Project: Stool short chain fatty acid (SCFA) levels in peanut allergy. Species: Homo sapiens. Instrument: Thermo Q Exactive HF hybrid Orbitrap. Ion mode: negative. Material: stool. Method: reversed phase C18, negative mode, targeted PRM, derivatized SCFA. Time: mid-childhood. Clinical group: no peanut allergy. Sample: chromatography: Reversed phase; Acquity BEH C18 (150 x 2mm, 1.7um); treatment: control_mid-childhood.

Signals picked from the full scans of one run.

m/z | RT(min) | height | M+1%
195.9062 | 4.72 | 7.6e3 | -
313.8801 | 4.72 | 7.6e3 | -
214.8832 | 4.72 | 6.6e3 | -
255.9215 | 4.73 | 2.7e4 | -
427.1466 | 4.73 | 1.5e4 | -
456.8783 | 4.73 | 1.0e4 | -
320.8707 | 4.73 | 9.3e3 | -
319.8888 | 4.73 | 8.5e3 | -
317.9216 | 4.73 | 8.2e3 | -
286.9116 | 4.73 | 7.1e3 | -
365.8488 | 4.74 | 8.3e3 | -
462.8786 | 4.74 | 7.5e3 | -
208.9162 | 4.74 | 7.4e3 | -
242.8745 | 4.74 | 8.7e3 | -
158.8918 | 4.74 | 8.7e3 | -
231.8707 | 4.74 | 8.0e3 | -
333.8772 | 4.75 | 7.9e3 | -
292.9000 | 4.75 | 6.8e3 | -
218.9696 | 4.75 | 1.0e4 | -
250.9152 | 4.75 | 9.0e3 | -
213.0373 | 4.75 | 8.1e3 | -
289.8899 | 4.75 | 7.7e3 | -
217.0711 | 4.76 | 7.1e3 | -
172.8292 | 4.76 | 8.5e3 | -
187.9105 | 4.76 | 8.2e3 | -
221.8418 | 4.76 | 7.5e3 | -
278.9371 | 4.76 | 6.6e3 | -
258.8916 | 4.77 | 9.3e3 | -
226.0691 | 4.77 | 7.2e3 | -
384.8621 | 4.77 | 6.9e3 | -
178.8778 | 4.77 | 7.4e3 | -
187.9409 | 4.77 | 6.7e3 | -
235.9896 | 4.78 | 1.2e4 | -
151.0389 | 4.78 | 8.3e3 | -
384.8746 | 4.78 | 8.7e3 | -
314.9236 | 4.78 | 8.5e3 | -
236.9117 | 4.78 | 6.9e3 | -
208.9824 | 4.78 | 6.8e3 | -
257.1027 | 4.78 | 6.7e3 | -
199.0967 | 4.78 | 6.1e3 | -
198.8847 | 4.79 | 1.1e4 | -
332.9157 | 4.79 | 8.3e3 | -
184.8888 | 4.79 | 8.4e3 | -
165.9296 | 4.79 | 7.4e3 | -
365.8487 | 4.80 | 8.2e3 | -
320.8906 | 4.80 | 7.7e3 | -
393.8492 | 4.80 | 7.4e3 | -
222.9188 | 4.80 | 7.3e3 | -
162.9071 | 4.80 | 8.4e3 | -
226.8999 | 4.80 | 7.9e3 | -
367.9061 | 4.80 | 7.2e3 | -
239.9345 | 4.80 | 7.0e3 | -
273.0978 | 4.81 | 1.1e4 | -
246.9230 | 4.81 | 9.9e3 | -
217.1074 | 4.81 | 9.0e3 | -
171.0189 | 4.81 | 9.1e3 | -
385.8796 | 4.81 | 9.1e3 | -
224.9025 | 4.81 | 8.0e3 | -
386.8617 | 4.81 | 7.2e3 | -
198.8939 | 4.81 | 7.2e3 | -
152.8825 | 4.81 | 6.7e3 | -
224.0670 | 4.82 | 1.4e4 | -
358.8606 | 4.82 | 1.3e4 | -
180.9290 | 4.82 | 1.2e4 | -
268.0572 | 4.82 | 9.5e3 | -
308.9115 | 4.82 | 8.8e3 | -
284.9061 | 4.82 | 8.0e3 | -
183.9134 | 4.82 | 7.2e3 | -
159.9808 | 4.82 | 6.9e3 | -
243.0869 | 4.82 | 6.8e3 | -
159.0845 | 4.82 | 6.7e3 | -
333.8771 | 4.82 | 1.0e4 | -
281.8544 | 4.82 | 7.1e3 | -
271.9068 | 4.82 | 6.7e3 | -
366.8744 | 4.82 | 6.2e3 | -
306.8770 | 4.83 | 9.5e3 | -
255.9504 | 4.83 | 7.8e3 | -
226.8997 | 4.83 | 9.8e3 | -
318.8651 | 4.83 | 7.2e3 | -
287.9156 | 4.84 | 9.1e3 | -
199.0017 | 4.84 | 7.9e3 | -
191.9306 | 4.84 | 6.4e3 | -
320.8707 | 4.84 | 6.3e3 | -
452.8715 | 4.84 | 6.8e3 | -
273.9231 | 4.84 | 8.3e3 | -
251.9015 | 4.84 | 7.5e3 | -
242.8744 | 4.84 | 7.1e3 | -
168.8352 | 4.85 | 1.0e4 | -
258.8916 | 4.85 | 8.8e3 | -
355.8598 | 4.85 | 7.3e3 | -
221.8418 | 4.85 | 9.1e3 | -
333.9148 | 4.85 | 8.5e3 | -
273.0978 | 4.85 | 7.5e3 | -
209.0117 | 4.85 | 7.4e3 | -
271.9068 | 4.85 | 7.0e3 | -
203.0917 | 4.86 | 6.5e3 | -
240.8864 | 4.86 | 6.5e3 | -
462.8783 | 4.87 | 7.9e3 | -
172.8292 | 4.87 | 8.8e3 | -
495.8455 | 4.87 | 6.9e3 | -
165.8932 | 4.87 | 6.3e3 | -
198.8847 | 4.88 | 9.2e3 | -
368.9189 | 4.88 | 7.5e3 | -
324.9421 | 4.88 | 6.1e3 | -
200.9397 | 4.88 | 1.2e4 | -
359.8521 | 4.88 | 8.9e3 | -
460.8566 | 4.88 | 8.4e3 | -
398.8862 | 4.88 | 8.2e3 | -
355.8931 | 4.88 | 7.5e3 | -
252.8830 | 4.88 | 7.5e3 | -
390.8917 | 4.88 | 6.5e3 | -
161.8929 | 4.88 | 8.7e3 | -
165.9295 | 4.88 | 8.2e3 | -
273.9230 | 4.88 | 7.6e3 | -
320.8707 | 4.88 | 6.9e3 | -
255.9503 | 4.88 | 6.5e3 | -
284.9061 | 4.89 | 9.1e3 | -
312.9349 | 4.89 | 8.8e3 | -
246.9229 | 4.89 | 7.8e3 | -
174.9960 | 4.89 | 1.8e4 | -
180.9302 | 4.89 | 1.1e4 | -
433.8362 | 4.89 | 8.5e3 | -
178.8777 | 4.89 | 7.7e3 | -
299.8408 | 4.89 | 7.1e3 | -
207.9833 | 4.89 | 6.4e3 | -
320.8904 | 4.90 | 7.7e3 | -
151.0389 | 4.90 | 6.6e3 | -
213.0761 | 4.90 | 6.3e3 | -
168.9461 | 4.90 | 9.4e3 | -
226.8997 | 4.90 | 6.4e3 | -
319.8888 | 4.91 | 8.5e3 | -
249.9246 | 4.91 | 6.5e3 | -
452.8712 | 4.91 | 6.2e3 | -
341.9052 | 4.92 | 7.6e3 | -
174.9976 | 4.92 | 6.9e3 | -
292.8999 | 4.92 | 6.3e3 | -
174.9138 | 4.92 | 1.8e4 | -
391.8965 | 4.93 | 8.1e3 | -
152.8825 | 4.93 | 8.0e3 | -
495.8456 | 4.93 | 8.0e3 | -
165.8933 | 4.93 | 7.7e3 | -
231.0868 | 4.93 | 6.5e3 | -
166.9602 | 4.93 | 7.6e3 | -
227.0919 | 4.93 | 6.5e3 | -
251.9016 | 4.93 | 6.4e3 | -
257.1027 | 4.94 | 7.8e3 | -
203.0917 | 4.94 | 7.4e3 | -
282.8797 | 4.94 | 7.2e3 | -
195.9062 | 4.94 | 7.8e3 | -
355.8932 | 4.94 | 6.2e3 | -
204.9558 | 4.95 | 1.2e4 | -
187.8878 | 4.95 | 8.8e3 | -
387.8756 | 4.95 | 7.5e3 | -
400.9090 | 4.95 | 7.3e3 | -
240.8865 | 4.95 | 1.1e4 | -
340.8767 | 4.95 | 8.8e3 | -
390.8915 | 4.95 | 8.0e3 | -
306.8771 | 4.95 | 7.5e3 | -
208.9825 | 4.95 | 6.9e3 | -
226.8998 | 4.96 | 8.7e3 | -
375.8432 | 4.96 | 8.1e3 | -
334.1154 | 4.96 | 7.6e3 | -
198.9218 | 4.96 | 6.9e3 | -
203.0553 | 4.96 | 1.2e4 | -
417.9246 | 4.96 | 8.4e3 | -
165.9295 | 4.96 | 8.3e3 | -
255.9504 | 4.96 | 7.3e3 | -
213.0373 | 4.96 | 7.1e3 | -
234.9307 | 4.96 | 7.0e3 | -
398.8863 | 4.96 | 6.3e3 | -
373.9047 | 4.97 | 8.6e3 | -
164.8945 | 4.97 | 7.7e3 | -
244.9391 | 4.97 | 7.5e3 | -
208.9162 | 4.97 | 6.8e3 | -
191.9304 | 4.97 | 7.4e3 | -
184.8888 | 4.97 | 7.2e3 | -
333.0508 | 4.98 | 1.1e4 | -
238.8801 | 4.98 | 7.5e3 | -
320.8906 | 4.98 | 7.3e3 | -
324.9421 | 4.98 | 7.1e3 | -
162.9071 | 4.98 | 8.9e3 | -
350.9234 | 4.98 | 7.3e3 | -
287.9157 | 4.98 | 6.9e3 | -
178.8778 | 4.98 | 6.8e3 | -
215.0667 | 4.98 | 6.6e3 | -
405.8761 | 4.98 | 6.3e3 | -
174.9146 | 4.99 | 1.4e4 | -
158.8918 | 4.99 | 9.7e3 | -
273.9230 | 4.99 | 7.8e3 | -
371.8497 | 4.99 | 6.7e3 | -
161.0444 | 4.99 | 6.7e3 | -
159.0844 | 4.99 | 8.6e3 | -
423.8423 | 4.99 | 8.6e3 | -
306.8770 | 4.99 | 8.1e3 | -
237.9555 | 4.99 | 8.0e3 | -
243.0869 | 4.99 | 6.8e3 | -
152.8825 | 4.99 | 6.6e3 | -
385.9386 | 4.99 | 6.1e3 | -
460.8567 | 5.00 | 8.4e3 | -
222.9188 | 5.00 | 8.3e3 | -
187.9409 | 5.00 | 8.3e3 | -
159.9807 | 5.01 | 9.4e3 | -
368.9190 | 5.01 | 7.4e3 | -
332.9157 | 5.01 | 7.4e3 | -
387.8756 | 5.01 | 6.1e3 | -
360.1046 | 5.02 | 1.2e4 | -
203.0916 | 5.02 | 6.9e3 | -
152.9243 | 5.02 | 6.2e3 | -
173.9360 | 5.03 | 6.5e3 | -
312.8845 | 5.03 | 1.2e4 | -
452.8714 | 5.03 | 7.5e3 | -
289.8899 | 5.03 | 6.3e3 | -
191.9298 | 5.03 | 6.7e3 | -
187.9104 | 5.04 | 8.9e3 | -
226.8996 | 5.04 | 8.1e3 | -
366.9305 | 5.04 | 7.3e3 | -
313.8802 | 5.04 | 6.5e3 | -
314.8732 | 5.04 | 7.8e3 | -
168.9473 | 5.04 | 7.6e3 | -
174.9139 | 5.05 | 1.9e4 | -
257.0486 | 5.05 | 9.3e3 | -
398.8861 | 5.05 | 8.9e3 | -
405.8758 | 5.05 | 7.7e3 | -
357.0837 | 5.05 | 7.4e3 | -
324.9421 | 5.05 | 6.5e3 | -
341.9052 | 5.05 | 8.6e3 | -
184.8887 | 5.05 | 7.2e3 | -
200.9972 | 5.05 | 6.6e3 | -
207.8775 | 5.05 | 6.3e3 | -
200.0095 | 5.05 | 6.2e3 | -
312.8752 | 5.06 | 8.8e3 | -
246.9229 | 5.06 | 8.2e3 | -
301.9341 | 5.06 | 7.9e3 | -
215.0666 | 5.06 | 8.0e3 | -
317.9216 | 5.06 | 7.6e3 | -
334.1154 | 5.07 | 9.8e3 | -
168.9475 | 5.07 | 8.2e3 | -
238.8801 | 5.07 | 8.0e3 | -
273.9230 | 5.08 | 1.0e4 | -
226.1100 | 5.08 | 9.6e3 | -
314.9237 | 5.08 | 8.2e3 | -
187.9409 | 5.08 | 8.2e3 | -
159.8588 | 5.08 | 8.0e3 | -
233.9175 | 5.08 | 7.3e3 | -
166.9601 | 5.08 | 6.9e3 | -
224.9025 | 5.08 | 6.8e3 | -
237.9238 | 5.08 | 6.5e3 | -
208.9825 | 5.08 | 6.2e3 | -
284.9060 | 5.08 | 8.5e3 | -
384.8621 | 5.08 | 8.4e3 | -
452.8713 | 5.08 | 7.8e3 | -
424.8178 | 5.08 | 7.7e3 | -
257.1026 | 5.08 | 7.1e3 | -
152.8825 | 5.08 | 6.9e3 | -
184.8944 | 5.09 | 8.1e3 | -
366.8744 | 5.09 | 7.4e3 | -
198.8846 | 5.09 | 7.2e3 | -
410.8120 | 5.09 | 6.7e3 | -
231.8707 | 5.09 | 6.2e3 | -
462.8785 | 5.09 | 7.0e3 | -
207.9837 | 5.09 | 6.1e3 | -
214.8832 | 5.10 | 6.9e3 | -
271.9068 | 5.10 | 6.6e3 | -
180.9288 | 5.11 | 1.2e4 | -
227.0530 | 5.11 | 1.1e4 | -
235.9898 | 5.11 | 1.1e4 | -
322.1516 | 5.11 | 1.1e4 | -
469.9125 | 5.11 | 6.5e3 | -
317.9217 | 5.11 | 8.7e3 | -
191.9309 | 5.11 | 6.9e3 | -
152.9242 | 5.11 | 6.7e3 | -
323.0993 | 5.12 | 1.2e4 | -
213.0373 | 5.12 | 7.6e3 | -
299.8407 | 5.12 | 6.3e3 | -
373.9048 | 5.12 | 7.7e3 | -
240.8865 | 5.12 | 6.9e3 | -
183.9135 | 5.12 | 6.5e3 | -
374.8552 | 5.12 | 6.5e3 | -
308.1361 | 5.13 | 1.3e4 | -
150.8854 | 5.13 | 8.0e3 | -
216.9087 | 5.13 | 1.0e4 | -
199.0016 | 5.13 | 8.6e3 | -
173.0445 | 5.13 | 8.3e3 | -
387.8758 | 5.13 | 7.9e3 | -
301.0747 | 5.13 | 6.3e3 | -
239.8961 | 5.13 | 8.2e3 | -
214.1441 | 5.13 | 6.7e3 | -
196.9210 | 5.13 | 6.5e3 | -
269.0486 | 5.14 | 1.1e4 | -
235.8609 | 5.14 | 1.1e4 | -
470.8856 | 5.14 | 8.4e3 | -
384.8621 | 5.14 | 8.2e3 | -
226.8991 | 5.14 | 7.2e3 | -
208.9162 | 5.15 | 6.9e3 | -
324.9422 | 5.15 | 6.8e3 | -
433.8361 | 5.15 | 6.6e3 | -
203.0917 | 5.16 | 7.9e3 | -
359.9689 | 5.16 | 2.2e4 | -
369.8605 | 5.16 | 8.6e3 | -
400.9090 | 5.16 | 7.7e3 | -
312.8753 | 5.16 | 7.6e3 | -
213.0373 | 5.16 | 6.5e3 | -
361.0457 | 5.16 | 2.5e4 | -
163.9403 | 5.16 | 9.0e3 | -
461.0237 | 5.17 | 2.2e4 | -
360.9773 | 5.17 | 2.1e4 | -
467.0402 | 5.17 | 2.1e4 | -
348.0557 | 5.17 | 2.0e4 | -
217.9580 | 5.17 | 1.5e4 | -
397.9719 | 5.17 | 1.3e4 | -
377.0711 | 5.17 | 1.2e4 | -
333.9148 | 5.17 | 7.2e3 | -
289.8899 | 5.17 | 6.7e3 | -
323.0338 | 5.17 | 1.9e4 | -
362.9748 | 5.17 | 1.7e4 | -
416.0434 | 5.17 | 7.6e3 | -
423.8427 | 5.17 | 7.6e3 | -
367.0424 | 5.17 | 7.4e3 | -
282.8796 | 5.17 | 6.4e3 | -
361.9667 | 5.18 | 1.6e4 | -
475.9880 | 5.18 | 1.6e4 | -
383.0372 | 5.18 | 9.7e3 | -
237.9555 | 5.18 | 7.8e3 | -
273.9230 | 5.18 | 6.8e3 | -
239.1284 | 5.18 | 6.5e3 | -
462.8786 | 5.18 | 6.4e3 | -
391.0216 | 5.18 | 9.2e3 | -
214.8832 | 5.18 | 7.1e3 | -
198.8849 | 5.18 | 6.4e3 | -
387.9432 | 5.19 | 1.1e4 | -
309.8561 | 5.19 | 8.5e3 | -
306.8771 | 5.19 | 7.9e3 | -
405.8761 | 5.19 | 6.1e3 | -
187.8879 | 5.19 | 7.1e3 | -
390.8741 | 5.20 | 9.6e3 | -
269.9058 | 5.20 | 7.4e3 | -
375.8430 | 5.20 | 7.1e3 | -
151.0388 | 5.20 | 6.9e3 | -
187.9409 | 5.20 | 6.3e3 | -
174.9137 | 5.20 | 1.8e4 | -
250.9152 | 5.20 | 8.3e3 | -
162.9071 | 5.20 | 7.6e3 | -
308.9116 | 5.21 | 9.6e3 | -
368.9189 | 5.21 | 8.4e3 | -
495.8457 | 5.21 | 8.0e3 | -
259.9090 | 5.21 | 7.8e3 | -
282.9530 | 5.21 | 7.1e3 | -
398.8861 | 5.21 | 7.0e3 | -
387.8758 | 5.21 | 6.9e3 | -
340.8768 | 5.21 | 6.1e3 | -
384.8746 | 5.21 | 8.2e3 | -
426.8479 | 5.22 | 6.8e3 | -
309.8561 | 5.22 | 8.0e3 | -
165.8933 | 5.22 | 7.3e3 | -
242.8746 | 5.22 | 7.1e3 | -
341.9052 | 5.22 | 6.9e3 | -
342.8244 | 5.22 | 6.5e3 | -
386.8616 | 5.22 | 6.1e3 | -
210.9828 | 5.23 | 1.0e4 | -
321.9421 | 5.23 | 7.5e3 | -
174.9330 | 5.23 | 6.5e3 | -
313.8802 | 5.23 | 6.5e3 | -
289.8899 | 5.23 | 6.2e3 | -
231.0869 | 5.23 | 9.4e3 | -
332.9157 | 5.23 | 7.2e3 | -
314.8733 | 5.24 | 8.0e3 | -
350.9234 | 5.24 | 6.6e3 | -
191.9306 | 5.24 | 6.5e3 | -
159.1015 | 5.24 | 8.5e3 | -
209.0117 | 5.24 | 7.4e3 | -
168.9472 | 5.24 | 7.3e3 | -
462.8788 | 5.24 | 6.8e3 | -
198.9219 | 5.24 | 6.6e3 | -
226.9000 | 5.25 | 7.3e3 | -
165.9593 | 5.25 | 6.6e3 | -
299.8408 | 5.25 | 6.1e3 | -
196.8842 | 5.25 | 7.5e3 | -
424.8179 | 5.25 | 7.3e3 | -
201.9053 | 5.26 | 7.6e3 | -
424.9113 | 5.26 | 6.3e3 | -
318.9518 | 5.26 | 6.1e3 | -
377.8571 | 5.27 | 8.8e3 | -
152.9243 | 5.27 | 7.0e3 | -
259.9091 | 5.27 | 6.8e3 | -
186.1126 | 5.27 | 8.8e3 | -
173.0445 | 5.27 | 8.0e3 | -
271.9069 | 5.27 | 6.3e3 | -
284.9553 | 5.27 | 6.3e3 | -
174.9960 | 5.28 | 1.9e4 | -
152.8825 | 5.28 | 7.2e3 | -
307.9222 | 5.28 | 7.0e3 | -
226.1100 | 5.28 | 6.4e3 | -
215.0666 | 5.28 | 6.4e3 | -
367.9061 | 5.28 | 6.3e3 | -
180.9301 | 5.29 | 1.0e4 | -
420.1522 | 5.29 | 8.9e3 | -
312.9349 | 5.29 | 6.7e3 | -
400.9089 | 5.29 | 6.4e3 | -
216.9087 | 5.29 | 7.4e3 | -
308.9116 | 5.29 | 7.3e3 | -
